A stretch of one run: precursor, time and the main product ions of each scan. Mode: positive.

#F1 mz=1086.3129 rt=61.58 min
{"productMz": [1052.329, 1038.155, 1037.092, 504.172, 503.258, 446.275, 445.081, 430.084, 429.019, 372.015, 356.037, 355.083, 341.889, 340.994, 326.968, 324.969, 282.045, 281.070],
 "y": [39, 100, 14, 13, 35, 9, 9, 11, 44, 7, 22, 43, 9, 11, 6, 6, 10, 21]}

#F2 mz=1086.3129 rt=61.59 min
{"productMz": [1067.916, 1051.265, 1037.129, 1035.801, 1020.898, 577.060, 503.034, 445.092, 429.032, 415.042, 371.091, 355.035, 341.043, 325.019, 281.016, 266.942, 251.023, 248.913],
 "y": [6, 18, 100, 5, 5, 18, 48, 15, 48, 4, 11, 79, 22, 3, 28, 7, 3, 3]}

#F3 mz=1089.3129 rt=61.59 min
{"productMz": [1054.059, 1040.133, 1038.686, 505.068, 504.033, 503.111, 432.169, 431.102, 430.136, 429.109, 358.125, 357.015, 356.016, 355.102, 341.053, 282.997, 282.065, 281.061],
 "y": [27, 100, 6, 13, 13, 11, 7, 10, 12, 18, 6, 17, 22, 25, 9, 5, 8, 9]}

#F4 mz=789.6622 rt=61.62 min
{"productMz": [771.708, 185.974, 184.997, 184.003],
 "y": [12, 6, 21, 100]}

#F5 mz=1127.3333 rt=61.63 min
{"productMz": [1110.846, 1110.051, 1095.944, 1068.813, 1013.126, 944.070, 813.714, 805.124, 521.303, 502.879, 499.264, 498.329, 480.462, 429.113, 421.365],
 "y": [3, 9, 4, 6, 4, 3, 6, 11, 5, 3, 17, 100, 4, 8, 6]}

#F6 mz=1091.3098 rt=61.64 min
{"productMz": [1056.181, 1042.220, 1041.046, 507.088, 506.102, 505.150, 432.094, 431.113, 430.128, 429.144, 358.991, 358.004, 357.093, 356.034, 355.099, 342.957, 283.017, 280.940],
 "y": [29, 100, 12, 9, 12, 11, 10, 16, 10, 7, 6, 11, 26, 16, 16, 7, 7, 9]}

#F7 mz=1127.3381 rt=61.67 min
{"productMz": [1109.969, 1109.101, 1093.143, 971.967, 943.891, 831.719, 813.984, 764.677, 745.536, 578.285, 576.278, 545.445, 522.309, 500.297, 498.232, 489.218],
 "y": [16, 13, 28, 11, 19, 6, 14, 17, 14, 30, 40, 14, 8, 8, 100, 8]}

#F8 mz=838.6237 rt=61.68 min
{"productMz": [795.539, 791.617, 779.609, 778.602, 697.608, 655.552, 653.529, 183.980],
 "y": [4, 3, 100, 25, 29, 5, 49, 87]}

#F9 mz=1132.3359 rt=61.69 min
{"productMz": [1114.860, 1114.078, 1073.814, 1033.667, 985.130, 889.711, 809.142, 807.339, 646.652, 628.862, 605.450, 592.597, 527.368, 524.633, 522.483, 495.334, 479.285, 368.230],
 "y": [62, 19, 12, 34, 25, 24, 17, 39, 47, 16, 21, 17, 27, 18, 100, 14, 15, 14]}

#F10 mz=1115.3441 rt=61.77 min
{"productMz": [1056.857, 1053.475, 1039.101, 793.286, 789.692, 534.167, 515.445, 505.221, 503.108, 446.221, 431.107, 430.157, 429.122, 357.192, 356.125, 355.064, 342.047, 281.084],
 "y": [35, 32, 49, 27, 16, 15, 19, 21, 29, 17, 45, 45, 67, 18, 33, 100, 15, 32]}

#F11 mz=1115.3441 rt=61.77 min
{"productMz": [1098.033, 1055.014, 1052.288, 1037.961, 725.854, 582.245, 578.163, 504.098, 503.101, 490.335, 430.103, 429.185, 371.098, 356.074, 355.091, 341.065, 281.963, 281.053],
 "y": [37, 33, 89, 70, 22, 29, 49, 52, 34, 42, 84, 71, 32, 100, 84, 27, 76, 50]}

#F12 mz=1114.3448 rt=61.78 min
{"productMz": [1097.549, 1095.913, 1079.149, 1056.043, 1051.416, 1037.357, 945.220, 577.181, 519.260, 503.175, 488.385, 429.049, 371.120, 355.048, 340.961, 327.082, 280.956, 267.009],
 "y": [12, 13, 17, 20, 34, 38, 9, 10, 17, 73, 8, 31, 10, 100, 22, 9, 25, 16]}

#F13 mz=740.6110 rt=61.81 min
{"productMz": [724.233, 723.611, 705.601, 681.569, 599.536, 467.383, 393.306, 387.281],
 "y": [5, 100, 14, 4, 13, 9, 11, 7]}

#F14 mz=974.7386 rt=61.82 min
{"productMz": [957.449, 956.698, 794.737, 650.371, 632.676],
 "y": [4, 100, 4, 10, 37]}

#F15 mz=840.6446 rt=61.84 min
{"productMz": [822.688, 655.610, 184.965, 184.005],
 "y": [11, 25, 10, 100]}

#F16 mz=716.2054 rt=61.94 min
{"productMz": [359.026, 341.050, 299.059, 285.043, 285.008, 283.028, 281.050, 269.013, 239.093, 227.021, 225.041, 223.062, 221.083, 211.026, 209.047, 184.072, 167.055, 149.044],
 "y": [25, 19, 52, 29, 44, 71, 24, 21, 21, 33, 95, 100, 33, 14, 16, 22, 14, 32]}

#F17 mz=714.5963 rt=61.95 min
{"productMz": [697.534, 679.564, 413.247, 341.257, 339.204, 321.162],
 "y": [100, 14, 15, 28, 9, 5]}

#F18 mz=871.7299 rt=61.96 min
{"productMz": [854.705, 853.720, 829.602, 828.982, 813.679, 812.647, 811.760, 749.611, 731.619, 730.702, 686.675, 184.017],
 "y": [5, 14, 94, 7, 7, 16, 3, 5, 100, 4, 46, 14]}

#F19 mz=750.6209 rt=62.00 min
{"productMz": [732.520, 626.565, 390.307, 387.223, 364.250, 185.959, 184.966, 184.002],
 "y": [6, 100, 5, 9, 15, 6, 18, 57]}

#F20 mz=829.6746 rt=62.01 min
{"productMz": [811.689, 770.596, 731.606, 705.655, 688.622, 687.629, 686.634, 646.682, 465.442, 184.000],
 "y": [26, 20, 5, 4, 29, 6, 5, 4, 12, 100]}

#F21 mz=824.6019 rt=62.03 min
{"productMz": [683.594, 397.365, 184.072],
 "y": [11, 11, 100]}

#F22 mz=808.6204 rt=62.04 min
{"productMz": [790.636, 749.556, 667.601, 419.317, 417.324, 392.969, 392.257, 390.263, 294.290, 184.012],
 "y": [18, 6, 20, 4, 50, 5, 100, 10, 3, 6]}

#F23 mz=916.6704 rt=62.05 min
{"productMz": [898.743, 881.405, 857.694, 856.623, 855.632, 851.540, 821.527, 799.699, 789.696, 775.775, 733.722, 732.928, 731.616, 635.367, 606.514, 588.580, 550.426, 183.955],
 "y": [36, 20, 100, 46, 11, 9, 8, 8, 7, 9, 21, 10, 59, 8, 18, 11, 20, 38]}

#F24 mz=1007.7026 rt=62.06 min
{"productMz": [989.765, 978.653, 947.800, 919.652, 912.550, 886.655, 866.654, 863.777, 824.690, 814.036, 811.716, 762.562, 700.726, 682.839, 640.599, 632.615, 580.495, 478.389],
 "y": [52, 12, 14, 13, 11, 11, 38, 18, 100, 12, 17, 13, 12, 19, 18, 14, 14, 14]}

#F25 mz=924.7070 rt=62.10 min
{"productMz": [907.664, 906.777, 906.045, 892.718, 889.783, 881.523, 866.714, 865.780, 864.695, 785.263, 783.684, 739.719, 738.657, 730.855, 715.173, 647.585, 599.537, 581.372],
 "y": [43, 70, 9, 17, 10, 17, 100, 26, 27, 10, 11, 71, 7, 7, 7, 6, 7, 6]}

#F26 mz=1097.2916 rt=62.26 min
{"productMz": [1080.210, 1079.054, 1054.878, 1052.060, 1043.054, 1041.591, 1040.652, 1038.845, 1037.849, 956.145, 813.772, 812.704, 618.041, 608.595, 607.640, 600.642, 471.367, 442.201],
 "y": [100, 87, 23, 30, 15, 56, 36, 16, 15, 17, 39, 13, 21, 17, 14, 24, 18, 25]}

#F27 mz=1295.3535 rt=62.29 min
{"productMz": [1277.251, 1260.271, 1236.802, 1123.974, 913.014, 888.120, 684.202, 532.515, 504.163, 483.349, 445.170, 429.003, 372.139, 356.411, 355.135, 341.095, 327.031, 325.096],
 "y": [16, 100, 11, 5, 4, 21, 7, 15, 39, 5, 14, 25, 8, 14, 31, 18, 5, 9]}

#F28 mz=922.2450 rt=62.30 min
{"productMz": [607.092, 533.127, 519.092, 503.145, 459.172, 445.053, 429.063, 385.204, 371.038, 355.017, 341.011, 311.031, 281.026, 236.965, 206.958],
 "y": [7, 4, 4, 3, 6, 8, 10, 6, 11, 17, 5, 18, 4, 100, 7]}

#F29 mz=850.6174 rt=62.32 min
{"productMz": [709.608, 423.380, 184.072, 95.085],
 "y": [22, 10, 100, 3]}

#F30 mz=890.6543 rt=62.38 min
{"productMz": [872.708, 831.610, 830.653, 707.701, 705.606, 184.004],
 "y": [7, 29, 10, 6, 13, 100]}

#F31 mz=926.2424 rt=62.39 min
{"productMz": [855.267, 560.321, 448.340, 435.497, 434.767, 312.088, 264.047, 240.076, 239.074, 238.078, 237.078, 225.057, 224.063, 223.061, 184.072, 173.789, 150.043],
 "y": [3, 4, 5, 3, 3, 4, 3, 6, 49, 40, 100, 3, 4, 11, 9, 3, 3]}

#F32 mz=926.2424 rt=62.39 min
{"productMz": [908.709, 866.673, 865.825, 630.427, 386.185, 373.057, 359.114, 357.076, 341.016, 314.063, 312.973, 311.110, 240.020, 239.028, 238.092, 237.085, 209.072, 207.069],
 "y": [9, 32, 8, 8, 6, 9, 6, 7, 7, 8, 12, 10, 12, 65, 42, 100, 6, 7]}

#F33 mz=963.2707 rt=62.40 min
{"productMz": [945.871, 944.740, 929.110, 927.695, 904.957, 900.499, 881.988, 844.191, 742.156, 719.847, 681.649, 625.548, 611.599, 603.898, 552.564, 414.302, 386.311, 364.425],
 "y": [100, 29, 22, 32, 12, 14, 17, 33, 20, 12, 34, 15, 20, 12, 21, 16, 14, 13]}

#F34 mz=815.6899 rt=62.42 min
{"productMz": [797.690, 185.008, 184.041],
 "y": [13, 10, 100]}

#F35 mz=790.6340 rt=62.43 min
{"productMz": [773.757, 650.660, 606.588, 186.028, 184.986, 184.000],
 "y": [4, 6, 15, 6, 22, 100]}

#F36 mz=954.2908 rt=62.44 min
{"productMz": [747.009, 578.780, 511.614, 500.054, 354.057, 333.059, 274.315, 239.075, 238.079, 237.078, 225.043, 223.062, 163.060],
 "y": [3, 3, 3, 3, 3, 3, 3, 17, 26, 100, 4, 9, 4]}

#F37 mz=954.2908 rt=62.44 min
{"productMz": [905.259, 904.638, 683.209, 238.014, 237.020],
 "y": [100, 11, 5, 4, 13]}

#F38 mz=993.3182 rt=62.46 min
{"productMz": [977.367, 975.701, 974.878, 933.679, 924.942, 859.724, 810.711, 809.777, 798.089, 789.742, 634.334, 621.604, 492.454, 406.248, 390.271, 386.247, 314.263, 286.837],
 "y": [27, 80, 100, 51, 37, 91, 39, 48, 35, 67, 31, 86, 41, 33, 28, 50, 55, 36]}

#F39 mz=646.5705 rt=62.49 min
{"productMz": [629.635, 628.601, 616.682, 611.536, 418.326, 389.305, 342.345, 341.387, 337.413, 288.145, 287.203, 284.258, 280.249, 240.260, 189.109],
 "y": [47, 100, 3, 4, 4, 18, 5, 5, 3, 4, 7, 3, 5, 7, 3]}

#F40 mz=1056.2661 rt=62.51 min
{"productMz": [1039.351, 593.270, 519.352, 446.161, 445.137, 430.212, 429.029, 372.044, 371.098, 356.059, 355.108, 342.043, 341.050, 324.953, 281.070, 268.121, 267.015, 251.978],
 "y": [9, 9, 16, 68, 77, 36, 56, 65, 78, 36, 100, 23, 44, 13, 29, 8, 34, 7]}

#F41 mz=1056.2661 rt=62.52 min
{"productMz": [775.682, 519.183, 503.192, 445.154, 429.170, 414.966, 402.324, 371.042, 355.011, 341.856, 341.002, 324.921, 297.136, 280.951, 266.948, 265.090, 250.989, 248.881],
 "y": [6, 14, 11, 65, 32, 9, 5, 85, 100, 8, 55, 17, 8, 42, 34, 7, 5, 9]}

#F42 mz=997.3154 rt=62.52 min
{"productMz": [979.971, 967.417, 950.951, 937.828, 898.683, 835.897, 814.717, 813.843, 429.249, 389.354, 386.127, 316.054],
 "y": [4, 4, 4, 5, 5, 4, 100, 81, 4, 5, 4, 8]}

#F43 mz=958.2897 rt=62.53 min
{"productMz": [913.761, 678.278, 675.832, 554.722, 361.183, 357.373, 355.209, 313.092, 293.820, 241.072, 240.074, 239.074, 238.078, 237.078, 117.059],
 "y": [6, 6, 6, 7, 8, 7, 6, 11, 6, 12, 24, 85, 56, 100, 6]}

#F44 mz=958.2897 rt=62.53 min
{"productMz": [909.232, 908.290, 239.048, 238.008, 237.032],
 "y": [100, 14, 7, 5, 5]}

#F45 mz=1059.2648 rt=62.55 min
{"productMz": [1041.891, 521.128, 505.246, 447.340, 446.050, 445.109, 429.117, 374.079, 373.100, 371.995, 371.166, 358.098, 356.048, 355.027, 343.076, 341.048, 325.942, 267.041],
 "y": [36, 38, 29, 37, 59, 54, 67, 30, 36, 52, 37, 75, 100, 74, 38, 43, 32, 79]}

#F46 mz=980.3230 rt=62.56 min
{"productMz": [962.962, 961.872, 933.381, 931.449, 903.171, 859.205, 801.272, 727.610, 661.434, 603.676, 599.581, 503.124, 429.300, 389.195, 373.189, 372.189, 274.210, 236.936],
 "y": [28, 60, 15, 29, 100, 19, 29, 15, 16, 21, 17, 32, 42, 23, 16, 46, 17, 19]}

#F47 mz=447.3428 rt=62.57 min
{"productMz": [431.004, 418.413, 307.127, 289.115, 288.274, 148.949, 141.077, 99.064],
 "y": [8, 4, 34, 100, 9, 6, 70, 15]}

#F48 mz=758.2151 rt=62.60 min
{"productMz": [475.000, 429.086, 415.035, 400.982, 359.026, 355.068, 344.974, 341.016, 299.060, 285.008, 281.049, 239.093, 225.041, 221.083, 184.072, 167.054, 149.044],
 "y": [5, 12, 46, 3, 76, 37, 22, 28, 100, 16, 50, 24, 30, 32, 53, 22, 54]}

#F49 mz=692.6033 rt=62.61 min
{"productMz": [676.325, 675.571, 674.689, 657.581, 391.282, 390.277, 343.252, 342.268, 341.248, 184.035],
 "y": [4, 100, 14, 16, 5, 6, 5, 9, 5, 4]}

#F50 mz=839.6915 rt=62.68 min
{"productMz": [821.775, 780.636, 779.652, 698.745, 656.688, 654.632, 184.024],
 "y": [25, 55, 6, 5, 5, 7, 100]}

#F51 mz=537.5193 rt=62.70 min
{"productMz": [520.191, 519.566, 504.072, 297.170, 281.165, 263.217, 257.248, 239.223, 225.127, 183.180, 169.063, 155.149, 141.000, 137.062, 127.083, 123.031, 113.026, 99.101],
 "y": [31, 15, 11, 33, 100, 27, 6, 12, 40, 8, 18, 21, 17, 6, 10, 6, 9, 9]}

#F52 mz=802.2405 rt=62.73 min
{"productMz": [784.758, 783.775, 742.886, 661.634, 660.649, 639.672, 185.028, 184.002],
 "y": [6, 9, 3, 17, 17, 4, 12, 100]}

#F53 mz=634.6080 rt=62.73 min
{"productMz": [617.564, 616.615, 393.286, 392.307],
 "y": [4, 100, 4, 3]}

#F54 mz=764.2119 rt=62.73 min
{"productMz": [419.030, 418.032, 363.022, 362.022, 361.026, 359.061, 358.064, 357.066, 303.054, 302.057, 301.057, 300.060, 299.060, 283.047, 185.076, 184.072, 167.054, 149.044],
 "y": [14, 9, 14, 7, 10, 7, 7, 8, 9, 9, 26, 10, 7, 8, 18, 100, 7, 8]}

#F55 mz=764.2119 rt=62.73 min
{"productMz": [623.455, 509.061, 508.062, 507.067, 506.030, 505.054, 435.126, 434.168, 433.130, 432.029, 431.081, 342.955, 284.919, 283.945, 282.982, 281.970, 281.006, 183.988],
 "y": [35, 49, 58, 100, 39, 27, 19, 18, 46, 30, 30, 21, 46, 43, 72, 31, 32, 85]}

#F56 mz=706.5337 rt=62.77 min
{"productMz": [689.573, 671.620, 517.437, 491.381, 463.348, 409.307, 385.353, 384.318, 184.023],
 "y": [18, 6, 30, 25, 4, 16, 3, 5, 100]}

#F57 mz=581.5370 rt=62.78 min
{"productMz": [563.549, 313.245, 269.276, 268.210, 267.191, 250.263, 249.206, 241.272, 240.193, 239.190, 222.200, 221.247, 165.146, 151.098, 138.166, 137.080, 124.105, 123.038],
 "y": [100, 62, 29, 56, 44, 15, 10, 30, 74, 60, 6, 12, 9, 10, 12, 17, 12, 10]}

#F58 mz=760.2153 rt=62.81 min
{"productMz": [417.032, 415.034, 361.024, 360.027, 359.026, 357.066, 355.068, 301.058, 300.060, 299.060, 283.047, 281.050, 239.093, 225.042, 221.083, 184.072, 167.055, 149.044],
 "y": [39, 24, 49, 35, 53, 24, 28, 52, 35, 100, 21, 44, 24, 38, 35, 82, 27, 72]}

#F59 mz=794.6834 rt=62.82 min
{"productMz": [616.636, 292.298, 282.278, 265.271, 264.267, 252.267, 184.072],
 "y": [4, 9, 12, 11, 100, 13, 30]}

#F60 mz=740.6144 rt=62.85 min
{"productMz": [740.619, 723.580, 705.652, 681.480, 599.503, 467.346, 439.324, 395.322, 385.267, 311.173, 293.130],
 "y": [4, 67, 13, 9, 23, 7, 4, 100, 10, 13, 6]}

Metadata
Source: Mus musculus
Strain: C57BL/6J
Material: lung
Method: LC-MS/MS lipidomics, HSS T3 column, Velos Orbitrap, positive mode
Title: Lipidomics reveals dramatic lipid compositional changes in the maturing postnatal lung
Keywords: lipidomics, metabolomics, lung, development, proteomics
